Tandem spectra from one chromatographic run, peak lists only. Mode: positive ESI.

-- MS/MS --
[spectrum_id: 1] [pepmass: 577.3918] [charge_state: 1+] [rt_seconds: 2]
Ion m/z,Height %
254.9613,100.0
240.9818,82.0
325.0752,71.8
254.9974,68.3
409.1685,62.3
268.9766,55.5
256.9769,41.9
274.9873,39.0
339.0910,38.0
272.9715,29.3
270.9918,26.6
493.2616,24.6
423.1836,23.9
495.2787,21.2
411.1824,17.9
425.2056,15.5
257.0119,15.0
258.9924,14.3
289.0025,12.6
509.2928,11.5
339.0537,11.2
341.1080,10.7
341.0702,9.5
273.0069,8.5
327.0901,8.1
355.0841,6.6
258.9563,6.2
240.9455,5.1

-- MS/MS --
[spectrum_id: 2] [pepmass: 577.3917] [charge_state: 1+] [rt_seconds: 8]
Ion m/z,Height %
254.9610,100.0
325.0750,67.6
254.9973,61.6
240.9817,59.1
409.1685,55.0
268.9761,44.2
256.9767,41.6
339.0912,35.7
274.9872,30.6
270.9921,23.1
493.2604,21.4
272.9709,21.2
411.1826,18.3
258.9926,16.4
495.2767,15.5
423.1849,14.5
327.0922,12.3
289.0020,11.6
509.2927,11.6
339.0536,11.5
425.2005,11.1
341.0696,10.6
257.0120,9.7
341.1066,9.4
343.0839,8.3
273.0075,7.3
242.9978,6.4
240.9451,5.9

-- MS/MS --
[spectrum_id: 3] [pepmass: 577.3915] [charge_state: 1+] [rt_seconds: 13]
Ion m/z,Height %
254.9612,100.0
325.0752,63.3
240.9819,61.9
254.9973,57.4
409.1681,50.0
268.9763,42.4
256.9766,33.4
339.0911,30.7
274.9872,29.4
270.9934,23.0
272.9716,21.1
493.2629,18.3
495.2803,16.2
258.9926,15.5
327.0909,15.5
423.1839,13.5
411.1826,13.2
425.2054,12.9
289.0024,11.9
341.0686,11.6
339.0528,11.1
341.1061,9.1
257.0130,8.6
509.2942,8.6
355.0864,7.3
258.9569,5.9
240.9455,5.9
359.0818,5.1

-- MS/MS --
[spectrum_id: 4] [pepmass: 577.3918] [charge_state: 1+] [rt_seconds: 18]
Ion m/z,Height %
254.9612,100.0
325.0754,58.5
240.9820,57.4
254.9975,53.9
268.9766,46.2
409.1693,42.8
256.9769,31.7
274.9874,26.3
339.0915,25.1
270.9919,23.4
272.9716,20.5
423.1844,19.3
493.2617,18.8
411.1848,16.7
495.2777,14.6
258.9928,12.9
327.0906,11.2
341.0703,10.9
339.0535,10.6
341.1077,10.5
425.2014,9.9
289.0029,9.5
509.2933,8.9
273.0079,7.3
257.0124,4.9
355.0846,4.6
343.0843,4.5
238.9660,4.0

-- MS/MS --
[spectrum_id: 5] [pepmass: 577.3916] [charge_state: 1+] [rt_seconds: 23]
Ion m/z,Height %
254.9614,100.0
254.9975,69.6
325.0751,65.6
240.9817,59.6
409.1692,48.2
268.9763,43.2
256.9765,38.7
339.0912,31.9
274.9868,25.2
272.9714,23.5
423.1843,22.2
493.2624,20.6
270.9922,19.2
495.2776,16.9
411.1833,15.2
289.0035,12.5
258.9925,12.0
341.0707,11.4
327.0916,11.3
509.2957,10.6
339.0537,10.1
425.2000,9.9
341.1085,8.4
257.0140,5.5
511.2739,5.4
355.0856,4.8
273.0019,4.7
255.0233,4.5

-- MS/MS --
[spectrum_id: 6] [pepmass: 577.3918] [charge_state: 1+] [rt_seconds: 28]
Ion m/z,Height %
254.9611,100.0
240.9821,75.0
325.0749,68.7
254.9975,65.2
409.1685,54.5
256.9767,44.6
268.9760,44.4
493.2615,30.9
339.0912,29.0
270.9924,26.8
272.9713,26.2
274.9873,23.7
495.2769,19.6
423.1843,19.1
258.9927,17.8
411.1847,16.3
341.0695,12.6
509.2947,12.1
339.0529,11.8
425.2013,11.8
327.0912,11.1
341.1065,10.9
289.0028,9.9
257.0123,9.7
343.0828,6.9
273.0047,6.2
255.0240,6.1
242.9984,5.7

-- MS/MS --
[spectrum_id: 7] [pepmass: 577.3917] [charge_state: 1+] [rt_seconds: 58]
Ion m/z,Height %
254.9612,100.0
240.9822,65.7
325.0754,63.4
254.9973,61.6
409.1672,48.0
268.9770,41.8
274.9865,38.0
256.9767,34.8
339.0912,34.0
493.2624,32.1
272.9719,24.8
270.9924,22.1
495.2798,18.1
258.9919,17.6
423.1825,14.8
339.0529,13.4
509.2931,12.1
411.1837,11.8
327.0900,10.5
257.0126,10.5
341.1068,9.3
341.0681,8.4
289.0027,7.7
240.9462,7.7
238.9646,7.6
452.7890,7.4
355.0848,7.3
258.9571,7.0

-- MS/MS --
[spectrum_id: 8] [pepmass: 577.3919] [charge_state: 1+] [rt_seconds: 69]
Ion m/z,Height %
254.9609,100.0
325.0746,72.4
254.9974,62.8
240.9815,61.4
268.9764,47.2
409.1672,42.1
256.9764,36.9
339.0898,33.3
274.9873,30.0
270.9921,28.1
493.2605,26.3
272.9712,24.3
423.1847,18.5
509.2897,16.5
341.0714,14.8
411.1849,13.3
327.0909,13.0
495.2789,12.5
341.1085,10.5
339.0549,8.7
258.9920,8.5
289.0027,7.7
425.2033,7.3
343.0875,6.6
83.9639,6.3
457.7645,6.1
533.5228,6.1
470.0147,5.9

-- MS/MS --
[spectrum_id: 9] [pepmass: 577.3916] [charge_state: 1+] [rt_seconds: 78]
Ion m/z,Height %
254.9612,100.0
240.9818,76.7
254.9971,62.4
325.0753,56.6
268.9765,52.1
409.1678,48.4
256.9766,36.3
272.9708,29.2
339.0899,29.2
493.2609,25.1
423.1841,24.6
274.9870,23.4
495.2766,20.5
270.9917,19.7
411.1817,13.3
509.2938,11.9
327.0901,10.7
289.0021,10.6
341.0695,10.1
425.2032,9.6
339.0564,9.2
341.1073,8.9
258.9931,8.1
198.1840,6.3
242.9970,6.2
166.1204,5.6
257.0114,5.6

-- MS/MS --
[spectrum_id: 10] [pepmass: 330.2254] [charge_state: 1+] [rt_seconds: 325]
Ion m/z,Height %
171.0128,100.0
239.1113,37.8
307.2101,25.1
155.0180,20.3
223.1168,11.2
153.0023,11.1
221.1013,5.0

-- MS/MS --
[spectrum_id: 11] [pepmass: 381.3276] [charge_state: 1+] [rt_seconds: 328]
Ion m/z,Height %
381.3272,100.0
145.0418,15.3
129.0470,12.2
363.3191,6.2
131.0261,2.4
365.2959,2.0
347.2848,1.8
113.0161,1.4
102.0138,1.0
76.9395,0.9

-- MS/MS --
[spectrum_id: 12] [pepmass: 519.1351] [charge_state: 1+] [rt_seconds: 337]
Ion m/z,Height %
299.0596,100.0
167.0544,40.6
91.0567,23.8
344.9736,16.5
149.0444,12.8
359.0277,11.2
283.0297,10.6
281.0483,10.5
415.0328,8.8
239.0933,6.2
225.0406,5.9
228.9722,5.4
223.0628,4.8
403.7575,4.6
79.9729,4.2
83.0202,3.7

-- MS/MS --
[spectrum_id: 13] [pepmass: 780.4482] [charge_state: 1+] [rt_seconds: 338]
Ion m/z,Height %
780.4493,100.0
167.9786,35.0
437.2037,22.8
323.1938,20.6
502.2275,18.8
124.9366,15.0
459.1861,14.4
185.9892,10.5
176.9907,6.1
226.0204,2.8
142.9469,2.7
737.4092,2.3
359.0250,2.2
91.0567,1.8
546.1546,1.7
299.0600,1.5
223.0614,1.5
595.4570,1.5
224.0050,1.4
187.2276,1.3
349.7468,1.3
203.8011,1.3
365.2198,1.3

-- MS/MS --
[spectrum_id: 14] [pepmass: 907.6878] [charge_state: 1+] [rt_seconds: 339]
Ion m/z,Height %
228.9999,100.0
601.4825,97.3
433.2957,53.7
214.9847,40.3
213.0053,28.6
247.0106,25.8
171.0131,23.0
254.9611,22.8
281.1041,19.0
232.9954,18.6
240.9822,15.0
307.2096,14.6
254.9970,14.2
283.0837,14.1
239.1113,12.5
197.0100,12.2
248.9896,11.6
475.3973,11.4
198.9894,10.6
747.5590,9.5
268.9777,9.4
325.0750,9.2
274.9874,8.6
256.9764,8.5
299.0787,7.9
267.0889,7.6
297.0974,7.4
147.1191,7.3

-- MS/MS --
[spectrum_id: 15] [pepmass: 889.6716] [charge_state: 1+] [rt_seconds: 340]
Ion m/z,Height %
147.1189,100.0
91.0567,89.3
93.0360,42.1
217.1965,29.4
105.0723,28.6
133.1034,22.7
170.1350,21.7
75.0257,18.7
77.0414,16.9
79.0207,15.4
83.0850,14.1
315.3065,12.4
117.0723,12.3
114.0726,11.7
129.1083,11.5
231.2120,10.7
95.0153,10.2
161.1344,9.1
385.3839,8.8
119.0880,8.1
803.5577,7.2
873.6302,7.0
131.0881,6.9
534.0500,5.7
116.0516,4.9
254.9613,4.9
156.1189,4.9
866.3743,4.7

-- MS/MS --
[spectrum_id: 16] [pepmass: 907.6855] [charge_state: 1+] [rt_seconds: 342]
Ion m/z,Height %
601.4822,100.0
229.0000,86.0
433.2957,61.5
214.9840,32.6
213.0052,30.3
247.0103,26.9
232.9945,25.4
197.0103,21.5
281.1045,21.0
171.0128,18.4
267.0887,14.4
325.0760,13.8
254.9611,13.7
254.9973,13.2
307.2100,12.9
248.9891,11.6
297.0984,11.3
299.0786,10.2
239.1111,10.1
198.9896,9.8
147.1191,9.4
91.0568,8.8
339.0933,8.2
240.9821,8.1
475.3958,8.1
230.9808,7.7
747.5612,7.4
256.9764,7.2

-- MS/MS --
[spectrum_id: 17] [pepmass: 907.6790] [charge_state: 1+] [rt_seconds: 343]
Ion m/z,Height %
601.4814,100.0
229.0000,98.2
433.2952,64.8
214.9842,43.6
247.0104,36.7
213.0051,34.3
232.9951,22.9
240.9821,21.1
267.0893,20.7
171.0127,20.2
197.0102,19.1
297.0995,18.5
307.2101,17.9
281.1032,14.9
254.9985,14.3
254.9613,13.4
325.0740,12.4
268.9765,10.7
198.9908,10.5
256.9773,10.5
91.0570,10.3
475.3970,9.8
409.1700,9.7
299.0801,8.8
248.9895,8.3
339.0885,8.1
231.0150,7.8
270.9924,7.7

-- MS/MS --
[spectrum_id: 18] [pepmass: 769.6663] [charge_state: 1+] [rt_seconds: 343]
Ion m/z,Height %
229.0000,100.0
769.6688,89.6
214.9843,45.5
213.0053,33.7
247.0105,28.0
197.0105,19.9
232.9948,17.4
230.9792,11.7
248.9889,9.0
198.9895,6.3
435.2753,6.0
252.0152,5.0
619.8186,4.3
281.1025,4.2
301.2704,3.9
167.2057,3.7
79.9945,3.1

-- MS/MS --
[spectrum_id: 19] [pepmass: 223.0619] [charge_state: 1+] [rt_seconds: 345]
Ion m/z,Height %
223.0627,100.0
91.8643,60.0
112.0858,47.3
114.1017,43.4
129.8456,39.8
97.9237,39.8
125.8275,37.5
193.1288,36.8

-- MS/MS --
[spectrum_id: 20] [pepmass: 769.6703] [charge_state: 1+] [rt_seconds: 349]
Ion m/z,Height %
769.6691,100.0
229.0000,90.2
214.9842,34.3
213.0053,30.5
247.0102,26.1
232.9950,19.6
197.0103,12.0
230.9792,12.0
198.9897,7.3
248.9895,5.4
283.0834,5.2
281.1044,4.7
252.0153,4.4
267.0896,3.5
435.2742,3.5
297.0990,3.2
449.2870,3.1
502.0688,3.0
273.8219,3.0
344.2425,2.9
93.8796,2.8
745.7443,2.8

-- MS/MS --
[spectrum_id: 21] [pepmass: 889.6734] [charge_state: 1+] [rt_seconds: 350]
Ion m/z,Height %
147.1190,100.0
91.0568,76.4
93.0361,51.3
105.0725,31.2
133.1033,26.9
75.0260,26.0
77.0415,23.8
217.1968,21.0
83.0851,16.5
170.1351,13.6
231.2127,13.1
119.0881,12.6
114.0727,11.2
117.0723,10.8
79.0207,10.8
315.3068,8.1
161.1345,8.0
131.0878,7.5
385.3853,7.0
873.6387,6.7
129.1082,5.9
95.0156,5.7
165.1295,5.3
156.1199,4.9
81.0000,4.6
254.9609,4.5
636.0721,4.4
612.1906,4.3

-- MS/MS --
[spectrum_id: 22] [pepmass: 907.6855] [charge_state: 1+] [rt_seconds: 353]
Ion m/z,Height %
601.4824,100.0
229.0000,99.3
433.2953,81.9
214.9842,31.8
247.0106,27.0
213.0058,26.7
171.0133,24.9
232.9949,19.6
281.1035,16.6
197.0106,16.3
307.2103,13.9
254.9606,13.9
267.0884,13.5
283.0822,12.3
268.9775,11.8
239.1119,10.9
409.1678,10.7
248.9897,10.0
299.0757,9.6
339.0890,9.4
297.0980,9.3
198.9898,9.3
256.9761,9.3
747.5629,9.1
325.0742,9.1
240.9822,8.8
254.9985,8.4
230.9786,8.1

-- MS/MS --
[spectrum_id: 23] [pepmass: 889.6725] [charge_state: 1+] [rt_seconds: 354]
Ion m/z,Height %
147.1190,100.0
91.0567,80.2
93.0360,54.9
105.0724,34.7
217.1966,26.4
133.1032,24.7
77.0415,23.8
315.3053,18.5
75.0258,17.6
170.1349,14.1
95.0153,13.6
114.0726,12.7
119.0879,11.5
79.0207,11.0
385.3840,10.8
83.0851,9.3
117.0726,8.8
240.9463,8.6
161.1348,8.5
231.2123,8.3
258.9559,7.2
873.6343,7.2
129.1087,6.4
165.1295,6.3
131.0880,6.2
803.5587,6.0
254.9613,5.2
156.1189,4.8

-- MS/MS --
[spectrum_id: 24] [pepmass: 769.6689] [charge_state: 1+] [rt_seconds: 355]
Ion m/z,Height %
229.0000,100.0
769.6706,85.6
214.9845,38.5
247.0105,33.2
232.9953,30.4
213.0056,28.5
197.0109,15.8
248.9898,12.6
198.9894,8.8
230.9785,8.8
252.0158,7.2
231.0159,4.5
442.8040,3.5
290.0752,3.3
376.2259,3.3
582.7944,3.2
488.4724,3.2
385.3933,3.2
141.0965,3.0
507.6876,3.0

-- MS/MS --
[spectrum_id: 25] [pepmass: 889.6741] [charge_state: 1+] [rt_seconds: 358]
Ion m/z,Height %
147.1189,100.0
91.0568,80.2
93.0361,53.5
105.0723,37.3
133.1032,26.4
75.0258,24.3
217.1973,22.0
77.0415,21.5
315.3039,17.3
79.0209,14.2
170.1354,13.5
117.0727,13.2
83.0854,13.0
95.0155,13.0
385.3841,8.8
231.2136,8.0
114.0729,7.3
129.1087,6.4
119.0883,6.0
254.9618,5.8
161.1347,5.6
131.0883,5.6
116.0522,5.4
115.0931,5.1
87.0619,4.4
85.1009,4.3
301.2881,4.2
256.9776,4.2

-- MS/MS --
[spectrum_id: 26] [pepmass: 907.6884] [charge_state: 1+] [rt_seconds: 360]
Ion m/z,Height %
229.0002,100.0
601.4821,79.6
433.2953,56.1
214.9847,36.6
247.0104,34.4
213.0047,23.7
254.9599,20.1
171.0134,17.2
240.9828,15.9
307.2109,13.4
197.0107,13.3
232.9961,13.0
299.0785,12.0
248.9903,10.5
239.1118,9.8
281.1053,9.6
475.3995,9.0
267.0901,8.8
254.9982,8.7
325.0768,7.8
147.1188,7.8
256.9756,7.7
91.0571,7.1
339.0933,7.1
229.0213,7.0
198.9899,6.8
553.2172,6.8
423.1839,5.7

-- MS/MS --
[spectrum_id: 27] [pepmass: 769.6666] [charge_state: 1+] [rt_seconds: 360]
Ion m/z,Height %
229.0000,100.0
769.6691,87.0
214.9843,35.2
247.0105,33.3
213.0051,32.8
232.9953,19.5
197.0103,17.0
248.9894,10.2
230.9794,9.9
198.9897,9.0
435.2769,6.8
281.1034,6.4
231.0157,5.0
267.0886,3.7
449.2924,3.6
283.0815,3.4
252.0151,3.4
582.4288,3.1

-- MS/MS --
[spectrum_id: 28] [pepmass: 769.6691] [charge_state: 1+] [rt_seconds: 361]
Ion m/z,Height %
228.9999,100.0
769.6696,87.9
214.9844,36.6
247.0107,30.9
213.0051,30.4
232.9952,19.3
197.0105,14.6
248.9895,13.8
198.9903,10.5
230.9798,9.0
267.0882,4.2
449.2852,3.9
217.0004,3.5
252.0164,3.5
525.1736,3.2

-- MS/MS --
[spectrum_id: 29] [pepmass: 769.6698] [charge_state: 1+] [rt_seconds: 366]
Ion m/z,Height %
229.0001,100.0
769.6721,75.3
214.9844,36.8
213.0052,30.0
247.0104,29.6
232.9946,22.7
197.0109,14.3
230.9790,12.2
198.9898,11.5
248.9895,10.0
252.0156,6.3
217.0002,4.9
231.0157,3.6
519.5173,3.2
281.1043,3.1
236.0207,3.1
283.0824,3.1

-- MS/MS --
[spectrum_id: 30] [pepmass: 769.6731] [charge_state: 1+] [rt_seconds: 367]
Ion m/z,Height %
769.6699,100.0
229.0000,96.0
214.9845,36.8
247.0104,34.4
213.0053,23.7
232.9948,22.5
197.0103,15.3
248.9906,8.9
198.9898,7.6
230.9794,7.5
267.0873,5.2
231.0159,5.1
281.1054,4.9
297.0986,4.4
237.9999,3.9
236.0218,3.7
449.2890,3.7
252.0177,3.4
435.2764,3.4
283.0833,3.3
358.9983,3.0
223.0269,2.9

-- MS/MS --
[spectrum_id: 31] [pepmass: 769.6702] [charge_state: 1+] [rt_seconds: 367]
Ion m/z,Height %
228.9999,100.0
769.6708,73.9
214.9846,44.3
213.0053,34.7
247.0105,30.5
197.0105,17.6
232.9947,17.2
248.9903,9.1
198.9898,9.0
230.9799,8.4
228.9770,5.0
281.1047,4.4
252.0157,4.2

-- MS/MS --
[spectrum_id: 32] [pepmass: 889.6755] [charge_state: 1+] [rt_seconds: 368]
Ion m/z,Height %
147.1191,100.0
91.0568,84.7
93.0361,47.6
105.0724,24.9
133.1035,24.0
217.1976,23.6
75.0258,21.8
77.0415,21.1
170.1350,16.3
315.3047,14.3
231.2126,11.6
79.0207,10.7
95.0154,9.9
83.0852,8.9
117.0721,8.9
114.0727,8.8
254.9612,8.7
301.2914,7.9
119.0881,7.8
385.3837,6.8
803.5566,6.7
129.1085,6.7
161.1339,6.6
165.1297,6.2
258.9556,6.2
131.0876,6.2
151.1145,5.8
873.6432,5.7

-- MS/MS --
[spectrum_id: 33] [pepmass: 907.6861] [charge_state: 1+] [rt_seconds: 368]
Ion m/z,Height %
228.9999,100.0
601.4822,92.2
433.2958,55.8
214.9842,36.4
247.0112,24.0
281.1045,20.5
213.0065,18.0
232.9959,17.6
307.2125,15.6
171.0138,15.3
254.9618,14.6
197.0116,14.0
297.1002,12.6
254.9987,11.6
248.9912,11.6
283.0841,11.4
239.1126,11.3
325.0751,10.7
267.0894,10.5
240.9821,10.1
198.9901,9.8
147.1194,8.7
230.9792,8.5
91.0571,8.4
268.9760,8.1
299.0778,7.6
274.9886,6.8
229.0210,6.1

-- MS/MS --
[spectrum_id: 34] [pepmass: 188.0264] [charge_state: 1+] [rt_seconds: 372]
Ion m/z,Height %
123.9636,100.0
165.0073,50.3
146.9793,34.5
146.9968,18.3
121.9654,9.3
188.0227,7.8
105.9530,7.6
164.9902,6.5
175.0028,3.4

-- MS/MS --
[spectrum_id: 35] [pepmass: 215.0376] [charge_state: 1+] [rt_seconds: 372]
Ion m/z,Height %
192.0177,100.0
215.0338,19.0
174.0890,10.4
122.9608,3.6
149.9962,3.3

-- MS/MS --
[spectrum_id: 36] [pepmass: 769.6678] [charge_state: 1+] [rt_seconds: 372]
Ion m/z,Height %
769.6686,100.0
229.0001,94.8
214.9845,34.5
247.0108,33.3
213.0052,25.7
232.9948,23.5
197.0099,16.5
248.9903,10.5
198.9898,8.8
230.9798,8.4
252.0167,6.1
283.0816,4.5
237.9998,4.1
231.0150,3.5
766.5983,3.3
281.1046,3.2
507.0581,3.1
217.0009,3.0

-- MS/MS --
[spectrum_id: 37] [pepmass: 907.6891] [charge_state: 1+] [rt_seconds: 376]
Ion m/z,Height %
601.4824,100.0
229.0000,82.3
433.2953,67.0
247.0103,35.9
214.9850,32.6
213.0053,28.5
171.0128,24.6
232.9946,18.0
267.0881,17.3
254.9616,17.3
281.1038,16.3
197.0104,15.9
307.2094,14.8
240.9808,13.9
299.0791,13.5
325.0753,10.6
230.9798,10.4
475.3937,10.1
283.0836,9.7
147.1187,9.3
254.9960,8.4
256.9762,8.4
239.1108,8.3
601.3915,8.3
747.5563,7.2
198.9895,6.8
339.0899,6.5
409.1650,6.4

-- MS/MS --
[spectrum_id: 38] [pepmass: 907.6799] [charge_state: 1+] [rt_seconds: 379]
Ion m/z,Height %
229.0001,100.0
601.4830,98.2
433.2957,63.0
214.9845,53.2
213.0054,30.5
247.0103,29.9
281.1035,20.6
171.0131,19.7
197.0101,18.3
232.9955,17.0
307.2097,15.4
267.0884,15.2
283.0834,14.6
254.9626,13.8
254.9971,13.5
475.3993,13.0
240.9821,11.9
198.9898,11.8
268.9750,10.7
248.9915,9.1
230.9792,7.0
382.2802,6.9
255.2062,6.8
239.1114,6.8
294.0345,6.6
339.0916,6.6
727.4091,6.3
224.2439,5.9

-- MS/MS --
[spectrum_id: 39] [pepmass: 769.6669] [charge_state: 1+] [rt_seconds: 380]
Ion m/z,Height %
229.0001,100.0
769.6696,90.8
214.9845,43.4
247.0107,38.2
213.0051,26.2
232.9951,25.0
197.0104,15.9
248.9909,11.8
230.9793,11.3
198.9897,9.1
252.0161,7.5
657.3887,7.1
435.2751,6.5
281.1037,6.3
283.0824,5.0
449.2918,4.6
341.1512,3.5

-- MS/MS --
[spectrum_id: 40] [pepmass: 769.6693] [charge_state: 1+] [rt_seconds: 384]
Ion m/z,Height %
229.0000,100.0
769.6688,85.6
214.9846,45.4
213.0048,31.1
247.0102,25.1
232.9950,23.8
197.0094,16.8
248.9896,12.9
657.3916,12.1
230.9800,9.9
198.9902,6.9
341.1500,6.1
449.2922,5.7
252.0161,4.6
231.0161,4.2
217.0008,4.0

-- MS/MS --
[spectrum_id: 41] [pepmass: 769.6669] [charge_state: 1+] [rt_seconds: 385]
Ion m/z,Height %
229.0002,100.0
769.6684,81.2
214.9845,46.5
247.0105,29.9
232.9946,23.6
213.0052,23.2
197.0108,16.6
657.3907,14.1
198.9898,10.7
248.9895,10.5
230.9793,8.0
435.2751,7.0
323.1398,6.5
231.0149,5.9
252.0157,5.6
267.0893,4.6
281.1025,4.5
283.0796,4.1

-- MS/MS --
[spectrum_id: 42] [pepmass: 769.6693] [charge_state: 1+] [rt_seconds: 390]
Ion m/z,Height %
229.0002,100.0
769.6683,85.4
214.9845,43.0
247.0104,35.8
213.0051,27.4
232.9949,23.3
657.3870,16.7
197.0100,16.6
248.9896,13.5
198.9888,10.1
230.9790,9.4
341.1512,5.9
281.1051,5.2
323.1423,5.0
295.1477,4.6
252.0144,4.3
217.0007,4.1
449.2943,4.0
267.0881,3.7
435.2756,3.4

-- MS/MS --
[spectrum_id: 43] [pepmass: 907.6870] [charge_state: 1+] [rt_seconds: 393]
Ion m/z,Height %
229.0001,100.0
601.4811,85.0
433.2946,48.0
214.9841,34.3
213.0053,29.1
247.0117,25.3
232.9951,23.5
171.0131,21.3
254.9615,18.8
197.0108,15.0
240.9816,13.7
267.0888,13.0
281.1046,12.2
307.2083,11.1
91.0567,11.0
198.9895,10.6
283.0828,10.5
325.0761,9.4
254.9993,9.1
248.9908,8.5
747.5592,8.1
230.9789,7.9
229.0215,7.9
147.1196,7.7
297.0999,7.4
299.0803,6.4
239.1116,6.4
256.9767,6.1

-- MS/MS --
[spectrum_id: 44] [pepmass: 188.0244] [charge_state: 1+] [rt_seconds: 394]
Ion m/z,Height %
123.9635,100.0
165.0072,52.7
146.9793,35.5
146.9968,19.3
105.9530,8.3
121.9653,8.1
188.0228,7.9
164.9903,6.8
175.0027,3.7

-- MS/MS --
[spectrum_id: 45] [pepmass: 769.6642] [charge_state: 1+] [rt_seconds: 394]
Ion m/z,Height %
229.0001,100.0
769.6683,99.4
214.9845,42.5
247.0108,31.4
213.0051,29.7
232.9953,19.4
657.3885,18.1
197.0110,14.1
198.9896,10.9
248.9889,10.0
230.9792,8.6
295.1463,7.0
341.1500,5.9
267.0883,5.1
323.1425,4.9
283.0841,4.7
252.0148,4.5
238.0018,4.4
297.0999,3.4
281.1046,3.3
196.9750,3.1
658.3884,3.1

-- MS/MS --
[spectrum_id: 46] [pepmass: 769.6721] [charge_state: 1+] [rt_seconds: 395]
Ion m/z,Height %
229.0000,100.0
769.6686,80.3
214.9842,45.5
247.0105,35.2
213.0053,28.8
232.9951,27.8
657.3896,21.4
197.0102,17.2
198.9898,11.9
248.9881,11.7
323.1421,8.4
230.9795,7.9
341.1507,6.6
295.1461,5.7
281.1049,4.7
435.2753,4.6
231.0173,4.4
252.0161,4.4
267.0898,3.7
691.0004,3.1
253.0991,3.0

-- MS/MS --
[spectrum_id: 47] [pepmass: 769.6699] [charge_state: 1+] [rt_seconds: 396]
Ion m/z,Height %
229.0000,100.0
769.6691,88.1
214.9844,39.3
247.0110,33.4
213.0047,29.9
657.3899,26.3
232.9951,25.6
197.0107,14.7
248.9895,10.4
341.1509,8.4
198.9892,8.0
323.1419,7.8
230.9792,6.8
295.1467,6.5
281.1042,5.8
252.0150,5.5
435.2722,4.2
449.2926,4.0
231.0159,3.9
267.0891,3.5
297.1009,3.0

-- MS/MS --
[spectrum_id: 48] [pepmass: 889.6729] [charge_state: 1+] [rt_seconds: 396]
Ion m/z,Height %
147.1189,100.0
91.0568,77.3
93.0360,42.3
217.1968,26.0
105.0724,24.7
133.1037,20.2
170.1347,19.8
75.0258,19.2
315.3063,15.3
77.0413,14.9
231.2127,13.3
385.3837,10.5
95.0153,9.5
114.0727,9.3
165.1292,9.2
83.0852,8.9
161.1346,8.7
79.0207,8.2
129.1085,8.1
119.0879,6.8
254.9611,6.5
117.0723,6.3
128.0883,6.2
873.6381,6.2
803.5623,5.7
116.0519,5.6
240.2122,5.6
338.3211,5.5

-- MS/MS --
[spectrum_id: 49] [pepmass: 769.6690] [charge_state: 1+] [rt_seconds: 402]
Ion m/z,Height %
229.0000,100.0
769.6689,83.4
214.9845,43.5
213.0049,31.5
247.0107,30.7
657.3881,29.3
232.9950,23.4
197.0098,21.0
198.9893,12.7
248.9896,11.5
230.9791,10.7
341.1507,9.5
323.1399,9.4
435.2765,6.3
295.1465,5.3
281.1043,4.7
252.0156,3.6
267.0887,3.2
231.0167,3.1

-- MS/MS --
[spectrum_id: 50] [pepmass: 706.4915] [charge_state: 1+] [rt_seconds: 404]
Ion m/z,Height %
495.2625,100.0
607.3867,67.4
551.3246,61.1
439.2002,55.2
663.4490,41.7
383.1384,32.1
327.0748,9.7
688.8294,4.0
607.4860,3.7
201.2221,3.5
99.9477,3.2

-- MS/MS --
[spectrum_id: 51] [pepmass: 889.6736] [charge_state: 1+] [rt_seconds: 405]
Ion m/z,Height %
147.1189,100.0
91.0568,91.6
93.0360,54.4
105.0722,36.2
75.0259,26.6
133.1035,25.5
77.0414,21.8
217.1958,18.3
231.2130,17.1
315.3065,14.3
79.0209,13.6
114.0728,12.3
119.0882,11.9
170.1353,11.7
83.0853,11.6
385.3836,11.6
116.0518,9.5
95.0153,9.4
873.6494,9.4
91.8635,8.5
117.0724,8.4
161.1352,8.0
258.9556,6.5
165.1302,6.1
128.0888,5.9
100.0574,5.6
77.0050,5.4
131.0881,5.3

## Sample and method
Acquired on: Q Exactive
Run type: blank
Project: Bacterized roots 3 (missing samples)
Keywords: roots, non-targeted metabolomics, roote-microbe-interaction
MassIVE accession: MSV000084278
